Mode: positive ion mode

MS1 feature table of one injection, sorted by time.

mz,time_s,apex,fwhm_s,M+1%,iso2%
236.939,246,8.1e0,4,-,-
111.988,246,8.1e0,3,-,-
612.146,247,3.7e1,4,-,-
139.985,248,7.1e0,4,-,-
1035.247,248,1.1e1,4,-,-
773.194,250,8.3e1,4,-,-
1184.198,250,3.6e1,3,-,-
664.058,251,4.8e1,3,-,-
452.037,252,2.5e1,4,-,-
159.966,252,1.4e1,3,-,-
759.162,253,1.0e1,4,-,-
111.975,253,5.4e0,4,-,-
130.967,254,6.3e1,4,-,-
113.964,254,3.6e1,7,-,-
128.955,254,3.3e1,12,-,-
481.119,255,1.9e1,2,-,-
130.971,257,6.2e1,5,-,-
599.152,257,3.7e1,4,-,-
623.156,257,1.2e1,3,-,-
579.181,258,1.2e1,4,-,-
435.260,258,7.1e0,4,-,-
128.946,260,2.2e1,3,-,-
114.978,260,1.0e1,3,-,-
111.022,261,6.5e1,33,-,-
139.024,261,1.4e1,5,-,-
100.516,263,7.1e0,5,-,-
767.164,263,1.5e1,2,-,-
147.045,264,2.1e1,5,-,-
792.154,265,2.5e1,4,-,-
1381.341,265,2.1e1,3,-,-
733.150,266,1.6e1,3,-,-
186.966,267,5.8e1,4,-,-
100.510,268,1.4e1,3,-,-
111.024,268,6.8e1,4,-,-
114.969,270,1.2e1,8,-,-
112.970,270,6.1e0,2,-,-
130.969,270,8.8e1,11,-,-
113.961,270,3.7e1,3,-,-
100.502,270,8.1e0,5,-,-
102.036,271,8.7e0,4,-,-
715.110,272,6.3e1,5,-,-
685.123,272,5.5e1,4,-,-
158.005,272,3.0e1,9,-,-
143.951,272,1.3e1,7,-,-
128.960,273,2.6e1,6,-,-
156.969,273,2.2e1,6,-,-
113.965,274,3.2e1,13,-,-
143.975,274,8.1e0,4,-,-
110.018,275,2.4e1,10,-,-
581.145,277,2.6e1,4,-,-
112.014,277,2.6e1,3,-,-
169.982,278,1.3e1,6,-,-
137.059,279,2.7e1,2,-,-
102.026,279,1.8e1,8,-,-
149.948,279,9.5e0,10,-,-
210.929,279,5.1e0,5,-,-
669.148,280,8.5e1,2,-,-
130.009,280,1.2e1,5,-,-
779.199,280,1.9e1,3,-,-
156.964,282,1.8e1,6,-,-
111.515,282,1.2e1,4,-,-
561.147,282,1.0e1,5,-,-
114.961,282,6.1e0,3,-,-
596.171,283,1.5e1,2,-,-
625.173,283,3.1e1,4,-,-
130.966,284,8.1e1,5,-,-
485.127,284,2.7e1,4,-,-
100.505,284,1.1e1,4,-,-
111.021,284,7.3e1,15,-,-
111.982,284,1.3e1,11,-,-
423.160,285,9.1e0,4,-,-
130.970,286,7.9e1,3,-,-
143.053,286,8.1e0,5,-,-
433.000,286,6.1e0,3,-,-
110.017,286,2.7e1,9,-,-
102.015,286,1.3e1,3,-,-
139.020,287,1.6e1,4,-,-
113.021,287,5.1e0,4,-,-
171.996,288,3.5e1,4,-,-
141.960,289,4.9e1,4,-,-
111.020,290,7.1e1,4,-,-
177.052,291,2.3e1,4,-,-
102.033,291,1.0e1,9,-,-
827.657,292,2.4e1,3,-,-
803.733,292,2.1e1,3,-,-
800.592,292,1.3e1,5,-,-
130.008,292,1.4e1,5,-,-
102.010,292,9.1e0,5,-,-
827.110,293,3.6e1,5,-,-
413.065,294,5.8e1,4,-,-
347.093,295,2.1e1,3,-,-
385.123,295,4.3e1,4,-,-
171.995,296,2.9e1,6,-,-
155.000,298,1.2e1,5,-,-
110.020,298,2.8e1,4,-,-
145.927,298,9.8e0,7,-,-
156.974,299,2.1e1,6,-,-
113.966,300,3.8e1,11,-,-
100.510,300,1.3e1,3,-,-
671.196,300,3.9e1,5,-,-
131.965,300,6.1e0,6,-,-
515.190,302,4.5e1,4,-,-
156.948,302,6.7e0,4,-,-
141.962,302,5.1e1,10,-,-
110.014,302,3.0e1,4,-,-
112.522,302,7.1e0,6,-,-
535.225,303,8.2e0,4,-,-
158.007,304,3.2e1,7,-,-
341.125,304,8.1e0,4,-,-
655.182,304,2.9e1,3,-,-
186.959,306,6.5e1,8,-,-
113.966,306,3.7e1,4,-,-
163.064,306,1.9e1,4,-,-
111.020,307,9.1e1,21,-,-
303.873,307,1.2e1,9,-,-
626.186,308,8.1e1,5,-,-
391.180,311,3.0e0,3,-,-
130.017,312,1.1e1,3,-,-
156.963,313,1.9e1,4,-,-
128.956,314,3.3e1,5,-,-
129.043,315,5.7e0,5,-,-
114.977,316,1.3e1,5,-,-
130.003,316,7.1e0,4,-,-
111.022,318,8.8e1,5,-,-
592.048,318,7.3e1,3,-,-
876.111,318,1.2e1,5,-,-
129.034,321,7.1e0,9,-,-
113.966,323,5.1e1,8,-,-
520.236,324,3.6e1,4,-,-
156.973,324,1.8e1,5,-,-
100.008,325,6.1e0,5,-,-
110.515,325,5.1e0,5,-,-
110.016,326,3.4e1,8,-,-
100.510,326,1.7e1,9,-,-
112.016,327,3.9e1,26,-,-
141.959,328,5.5e1,8,-,-
117.931,328,7.1e0,5,-,-
130.970,329,8.9e1,4,-,-
182.985,329,2.3e1,4,-,-
834.336,330,1.0e1,3,-,-
129.038,331,5.1e0,5,-,-
833.206,332,5.0e1,3,-,-
113.017,333,8.1e0,7,-,-
655.246,333,6.8e0,5,-,-
667.175,334,1.2e1,4,-,-
100.509,334,1.3e1,3,-,-
137.975,334,5.8e0,5,-,-
595.310,335,3.4e1,5,-,-
115.963,336,7.1e0,6,-,-
131.964,336,7.4e0,5,-,-
111.522,337,9.9e0,6,-,-
493.146,337,2.2e1,4,-,-
149.950,337,1.0e1,3,-,-
159.964,338,2.1e1,4,-,-
112.956,338,5.1e0,4,-,-
113.965,338,3.7e1,3,-,-
199.999,338,1.4e1,3,-,-
101.038,338,4.1e0,3,-,-
160.992,339,4.1e0,5,-,-
802.208,340,7.3e1,4,-,-
145.946,340,1.5e1,4,-,-
147.061,341,6.9e0,4,-,-
149.959,342,2.1e1,5,-,-
139.016,342,1.2e1,4,-,-
114.973,342,1.0e1,5,-,-
155.960,342,5.4e0,5,-,-
102.085,343,4.1e0,5,-,-
258.890,343,1.4e1,4,-,-
141.960,344,5.9e1,4,-,-
171.994,344,2.2e1,6,-,-
100.508,344,1.3e1,11,-,-
145.932,346,1.0e1,4,-,-
110.019,346,3.2e1,16,-,-
182.976,347,2.8e1,5,-,-
151.946,347,5.7e0,8,-,-
153.942,347,4.1e0,4,-,-
186.962,347,9.2e1,5,-,-
102.010,347,9.1e0,8,-,-
201.001,347,8.8e0,4,-,-
684.219,347,3.0e0,5,-,-
137.977,348,5.1e0,8,-,-
193.912,348,3.0e0,6,-,-
115.970,348,6.3e0,5,-,-
128.953,349,4.2e1,4,-,-
139.986,349,1.5e1,5,-,-
666.274,349,1.0e1,4,-,-
497.139,349,5.1e0,4,-,-
119.049,350,8.9e0,6,-,-
186.958,350,7.0e1,4,-,-
557.160,350,5.4e1,3,-,-
101.013,351,5.1e0,3,-,-
112.016,351,4.1e1,11,-,-
159.964,351,1.6e1,7,-,-
139.017,351,1.3e1,7,-,-
237.956,351,3.0e0,5,-,-
102.014,352,1.3e1,5,-,-
153.978,353,6.1e0,5,-,-
102.085,353,5.1e0,6,-,-
236.934,354,1.3e1,6,-,-
190.978,354,5.1e0,6,-,-
